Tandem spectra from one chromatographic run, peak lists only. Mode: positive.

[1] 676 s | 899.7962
577.522 <1>
599.496 <4>
600.497 <2>
601.509 <1>
601.532 <5>
602.525 <9>
812.600 <10>
882.756 <6>
882.784 <1>
899.792 <100>

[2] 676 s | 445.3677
55.056 <10>
88.111 <6>
95.085 <6>
102.129 <26>
103.142 <33>
185.119 <18>
203.109 <9>
289.298 <100>
307.301 <11>
341.020 <24>
428.363 <14>
428.382 <14>
428.398 <41>

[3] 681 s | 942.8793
369.347 <1>
575.509 <3>
599.498 <6>
601.515 <7>
641.585 <2>
643.598 <39>
645.613 <71>
647.633 <5>
669.612 <12>
671.625 <5>
925.854 <27>
942.876 <100>

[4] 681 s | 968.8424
369.352 <3>
599.497 <9>
601.516 <5>
603.534 <3>
669.619 <40>
671.571 <11>
671.631 <100>
673.644 <7>
951.869 <41>

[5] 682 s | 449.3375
59.063 <98>
102.128 <2>
103.135 <2>
368.978 <4>
389.011 <2>
389.053 <2>
426.154 <3>
432.322 <4>
449.340 <100>

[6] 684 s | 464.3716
73.056 <7>
74.098 <100>
88.114 <22>
117.075 <3>
149.052 <21>
167.036 <4>
175.118 <6>
207.038 <9>
223.061 <5>
341.025 <29>
342.019 <11>
343.014 <35>
361.029 <26>
404.063 <12>
404.165 <6>
429.073 <10>
429.093 <3>
431.079 <36>
431.102 <16>
447.099 <3>
447.109 <23>
447.130 <11>

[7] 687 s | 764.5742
88.113 <2>
102.128 <10>
184.076 <2>
579.532 <40>
764.569 <100>

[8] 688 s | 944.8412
203.182 <1>
365.321 <1>
367.332 <2>
369.350 <15>
447.427 <1>
487.451 <1>
601.514 <2>
603.529 <5>
605.533 <3>
623.573 <22>
645.616 <41>
647.571 <50>
647.643 <3>
649.596 <2>
671.578 <2>
671.623 <6>
673.644 <3>
769.555 <1>
927.825 <3>
927.869 <6>
944.842 <100>

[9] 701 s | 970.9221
369.351 <5>
599.501 <9>
601.507 <2>
601.531 <4>
603.532 <13>
627.536 <3>
671.626 <19>
673.646 <71>
675.666 <3>
697.573 <2>
845.533 <6>
863.549 <6>
863.577 <2>
875.595 <1>
893.615 <3>
905.592 <2>
905.635 <5>
935.681 <10>
953.769 <3>
953.890 <22>
970.913 <100>

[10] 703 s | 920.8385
367.333 <3>
369.349 <9>
535.459 <3>
621.598 <3>
623.574 <100>
647.575 <24>
647.617 <5>
649.612 <3>
860.616 <2>
903.740 <2>
920.840 <92>

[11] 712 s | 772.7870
81.073 <2>
85.103 <3>
97.102 <3>
125.133 <3>
139.148 <2>
184.073 <13>
195.209 <9>
241.140 <2>
251.273 <2>
279.232 <4>
298.271 <2>
298.299 <3>
361.387 <2>
475.521 <51>
492.548 <9>
517.507 <7>
545.537 <3>
571.630 <4>
755.763 <87>
772.789 <100>

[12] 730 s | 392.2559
57.073 <2>
71.087 <3>
113.133 <2>
121.029 <2>
149.023 <100>
150.027 <51>
167.034 <12>
168.037 <6>
271.940 <6>
279.160 <3>
280.162 <5>
289.951 <2>

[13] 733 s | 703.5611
184.073 <7>
247.129 <2>
317.208 <3>
319.222 <1>
335.220 <5>
356.077 <1>
371.099 <1>
372.094 <1>
430.087 <1>
446.123 <1>
563.444 <2>
585.455 <1>
599.435 <1>
614.458 <3>
615.473 <17>
632.472 <5>
685.550 <13>
686.560 <2>
703.563 <100>

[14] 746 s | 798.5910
113.132 <2>
149.023 <19>
167.033 <5>
261.149 <2>
279.159 <9>
391.284 <100>
798.594 <16>

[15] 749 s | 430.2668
88.114 <100>
102.129 <5>
165.091 <7>
249.894 <5>
333.303 <10>
369.933 <5>
369.968 <4>

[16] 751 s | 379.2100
98.978 <10>
149.023 <29>
172.940 <10>
214.953 <100>
232.965 <21>
256.970 <20>
257.004 <36>
258.938 <11>
258.964 <29>
274.998 <17>
275.022 <11>
276.971 <15>
285.978 <14>
293.026 <17>
298.893 <15>
300.882 <21>
318.929 <18>
318.958 <12>
319.002 <18>
319.058 <10>
336.983 <11>
337.023 <18>

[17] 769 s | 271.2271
57.069 <9>
62.984 <6>
88.114 <11>
95.084 <28>
127.956 <50>
166.953 <16>
168.948 <21>
169.968 <84>
187.976 <42>
210.989 <100>
211.060 <24>
226.991 <12>
228.997 <6>
230.023 <37>
253.215 <55>

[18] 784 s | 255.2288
55.056 <5>
74.932 <40>
88.112 <23>
98.976 <86>
134.885 <34>
134.963 <11>
134.989 <48>
135.122 <28>
152.995 <30>
158.999 <24>
159.033 <70>
172.986 <13>
173.077 <6>
185.134 <7>
194.963 <27>
194.988 <7>
195.100 <20>
219.210 <14>
237.149 <30>
255.231 <100>

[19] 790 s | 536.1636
147.066 <6>
149.044 <6>
221.089 <3>
265.012 <6>
281.050 <74>
299.063 <19>
326.960 <5>
326.973 <3>
341.022 <14>
415.026 <8>
415.042 <33>
503.109 <27>
519.129 <20>
519.146 <3>
536.170 <100>

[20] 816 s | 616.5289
88.114 <9>
102.129 <100>
270.977 <16>
283.007 <8>
414.277 <19>
441.326 <15>
455.332 <15>
497.380 <37>
556.191 <44>
565.346 <25>
581.364 <62>
599.380 <49>
599.427 <9>

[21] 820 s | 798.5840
113.134 <2>
149.023 <22>
167.034 <8>
261.150 <5>
279.158 <9>
391.284 <100>
408.307 <2>
798.579 <15>

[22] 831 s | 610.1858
73.050 <2>
221.086 <8>
267.001 <12>
267.008 <2>
281.053 <13>
355.072 <55>
400.985 <3>
610.183 <100>

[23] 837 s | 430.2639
88.113 <100>
102.127 <4>
333.304 <13>
344.973 <11>
369.936 <18>

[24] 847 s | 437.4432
59.065 <4>
88.113 <63>
89.115 <2>
102.131 <8>
149.023 <19>
150.025 <6>
256.965 <100>
272.982 <6>
274.977 <24>
316.993 <9>
323.121 <9>
335.003 <5>
375.215 <3>
377.199 <14>
377.243 <25>
384.332 <5>
402.344 <4>
420.316 <16>
437.447 <23>

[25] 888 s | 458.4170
88.113 <100>
102.131 <10>
155.029 <7>
173.041 <10>
180.978 <15>
198.991 <3>
315.176 <3>
353.975 <21>
371.987 <11>
398.292 <23>
416.311 <8>
441.272 <40>
441.327 <54>

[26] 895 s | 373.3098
59.063 <5>
88.113 <9>
98.974 <4>
107.967 <7>
133.100 <3>
166.949 <10>
204.997 <4>
245.227 <13>
252.996 <10>
263.238 <20>
268.972 <14>
268.990 <2>
270.975 <19>
271.939 <45>
287.003 <12>
289.950 <22>
312.918 <4>
313.014 <3>
313.132 <12>
356.112 <53>
356.204 <17>
373.311 <100>

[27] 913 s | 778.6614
116.144 <2>
193.017 <2>
209.012 <3>
221.048 <10>
237.042 <11>
239.058 <2>
253.040 <2>
461.297 <3>
473.328 <13>
479.298 <4>
489.328 <4>
491.340 <19>
507.335 <3>
725.610 <4>
731.579 <4>
743.618 <100>
761.629 <24>
778.659 <73>

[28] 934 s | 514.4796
88.113 <100>
454.184 <11>
514.478 <54>

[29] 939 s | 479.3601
88.113 <100>
89.116 <21>

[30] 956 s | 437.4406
59.062 <3>
88.113 <32>
102.130 <3>
117.070 <3>
149.024 <11>
150.028 <3>
245.949 <5>
256.965 <100>
274.975 <29>
316.983 <9>
323.121 <6>
329.030 <2>
350.341 <3>
375.210 <5>
377.043 <11>
377.126 <3>
377.166 <4>
377.206 <12>
377.241 <5>
394.994 <9>
420.330 <10>
437.443 <13>

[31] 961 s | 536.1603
147.066 <8>
149.041 <8>
281.050 <100>
299.060 <22>
326.963 <3>
415.033 <41>
503.106 <26>
519.137 <23>
536.162 <68>

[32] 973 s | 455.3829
88.114 <3>
102.128 <5>
274.926 <2>
302.139 <2>
413.266 <6>
414.269 <100>
438.355 <3>
455.386 <18>

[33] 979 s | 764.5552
102.128 <35>
579.534 <100>

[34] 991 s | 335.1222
80.948 <1>
98.977 <1>
149.023 <24>
164.918 <1>
205.913 <1>
214.982 <2>
256.961 <17>
274.974 <6>
335.126 <100>

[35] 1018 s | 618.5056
88.113 <41>
228.274 <8>
413.262 <4>
413.274 <11>
618.509 <100>

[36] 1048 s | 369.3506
164.954 <26>
182.965 <9>
192.961 <8>
221.009 <3>
266.980 <100>
309.013 <2>
309.054 <3>
311.129 <3>
327.074 <2>
369.350 <20>

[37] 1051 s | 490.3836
88.113 <7>
100.113 <75>
164.955 <11>
257.043 <14>
360.007 <12>
371.245 <100>
401.015 <13>
490.380 <55>

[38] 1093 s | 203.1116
69.072 <6>
82.999 <98>
101.010 <100>
102.007 <7>
111.006 <6>
119.022 <31>
125.024 <3>
142.039 <7>
143.021 <16>
143.055 <48>
161.028 <7>
161.049 <12>
161.068 <51>
173.107 <6>
185.091 <10>

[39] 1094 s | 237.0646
54.989 <4>
56.968 <4>
71.953 <2>
98.976 <100>
116.968 <10>
116.986 <4>
117.021 <3>
158.996 <53>
159.032 <27>
177.006 <14>
177.040 <3>
195.034 <6>
219.021 <4>
219.055 <8>

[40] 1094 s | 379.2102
112.925 <4>
145.907 <3>
149.025 <8>
154.934 <7>
172.943 <22>
196.954 <4>
214.953 <100>
214.976 <7>
230.904 <7>
232.963 <21>
256.965 <39>
256.999 <11>
258.952 <44>
274.963 <3>
275.013 <15>
276.976 <5>
316.986 <3>
318.919 <5>
318.958 <3>
318.987 <6>
319.006 <7>
319.042 <3>

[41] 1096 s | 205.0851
82.999 <15>
84.996 <100>
102.008 <15>
103.005 <59>
103.013 <32>
115.056 <14>
118.087 <42>
121.017 <22>
128.058 <15>
133.062 <15>
145.004 <20>
145.016 <32>
145.051 <44>
163.017 <30>
163.067 <26>
169.969 <35>
170.086 <39>
170.114 <17>
170.973 <13>
173.146 <13>
186.992 <25>
188.097 <32>

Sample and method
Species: Homo sapiens
Material: plasma
Clinical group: metabolic syndrome
Time: visit 4
Study: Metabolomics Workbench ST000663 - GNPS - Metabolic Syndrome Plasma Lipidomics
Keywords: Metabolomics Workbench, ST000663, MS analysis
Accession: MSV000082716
